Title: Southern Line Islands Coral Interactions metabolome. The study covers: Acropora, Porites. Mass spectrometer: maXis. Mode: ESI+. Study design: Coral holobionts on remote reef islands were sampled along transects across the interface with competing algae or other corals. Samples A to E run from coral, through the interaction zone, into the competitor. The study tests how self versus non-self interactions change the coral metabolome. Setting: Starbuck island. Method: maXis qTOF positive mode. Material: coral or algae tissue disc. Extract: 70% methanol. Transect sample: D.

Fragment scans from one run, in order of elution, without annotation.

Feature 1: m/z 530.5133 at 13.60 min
#m/z,intensidade
153.0026,611
261.9757,851
298.3626,759
348.8359,684
349.3044,407
360.8782,740
362.8773,740
373.8288,999
388.8187,351
406.0220,666
408.7979,629
415.8625,518
424.4876,777
426.8647,833
428.8037,647
434.5102,870
435.7516,537
437.7440,888
438.8065,962
444.6922,500
444.8181,740
446.8017,518
452.4781,833
464.0157,444
475.8200,574
480.4899,777
481.0049,906
481.7210,537
486.8587,703
490.8192,351
494.8356,833
503.3282,759
508.5078,943
509.9854,481
511.0282,500
521.0342,777

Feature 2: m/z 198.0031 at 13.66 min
#m/z,intensidade
89.9360,210
90.9676,234
95.9585,245
96.9436,374
102.0193,216
106.9916,199
116.9757,222
117.9367,257
120.9534,467
122.9568,199
123.9490,286
124.0265,175
125.0019,210
128.9848,88
130.9429,298
138.9603,999
139.9582,240
140.9592,456
143.9169,93
152.9633,269
153.0396,222
156.9679,234
158.9683,205
161.0277,216
165.0250,228
166.9791,181
174.9680,473
174.9844,251
175.8222,58
175.9726,280
176.9763,450
176.9998,263
184.0851,327
192.9800,210

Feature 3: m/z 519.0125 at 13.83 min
#m/z,intensidade
250.1762,275
294.9244,283
316.1501,228
322.0306,252
356.2051,330
388.8384,378
391.2834,338
395.4856,291
396.4778,385
397.8700,244
404.4756,322
404.8599,401
417.8376,409
420.7760,268
420.8455,268
424.4749,440
433.7141,346
436.7744,566
436.8118,268
442.4914,677
443.4928,409
448.2629,606
451.5034,330
451.9915,378
470.3224,291
473.7429,291
475.1779,299
480.4726,260
480.5424,244
489.5019,322
495.1236,260
498.4969,999
498.9881,370
507.5064,456
508.1086,275
516.5102,268

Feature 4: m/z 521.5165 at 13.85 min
#m/z,intensidade
135.0583,251
150.9636,202
193.0545,197
195.9552,218
289.1794,191
378.2866,202
384.8609,240
395.4820,279
404.4833,197
406.7682,246
413.2686,224
420.4411,218
422.7828,180
424.3394,257
424.9628,224
426.8646,180
442.4791,306
451.5063,797
452.0008,284
452.4865,224
453.2955,207
457.1727,197
462.9872,300
466.8840,213
478.9815,207
480.4787,251
489.4912,322
498.4948,999
499.0194,191
499.4998,262
499.9758,235
507.4905,459
507.9109,229
507.9782,224
508.0320,175
516.4963,311

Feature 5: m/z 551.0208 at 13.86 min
#m/z,intensidade
95.0093,268
115.9650,389
117.9561,342
293.8554,361
323.9763,287
337.9485,305
377.9460,314
384.4628,351
394.2455,583
405.4687,416
409.7602,259
409.8690,314
412.2579,287
415.3228,500
416.9875,361
433.7844,296
447.8329,527
452.8761,342
466.6561,444
480.9873,379
490.5017,426
494.2911,379
497.4822,361
499.8734,213
508.0096,407
509.5180,435
509.8191,361
509.9943,379
510.3225,250
518.0989,222
524.4333,324
527.0118,305
527.9763,250
528.9829,416
537.0103,999
538.0041,435

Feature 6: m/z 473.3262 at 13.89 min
#m/z,intensidade
125.0615,111
137.0082,536
200.0835,277
201.0700,647
232.9090,906
242.9072,500
278.8754,759
290.8369,851
294.8115,462
323.2209,943
332.8346,795
336.1925,999
340.9260,980
345.9497,906
356.8137,444
366.8730,444
370.9404,684
373.8171,999
379.3363,962
390.1423,721
392.8517,629
402.8637,629
413.9124,314
434.8296,629
440.8308,684
448.9413,536
455.1704,370
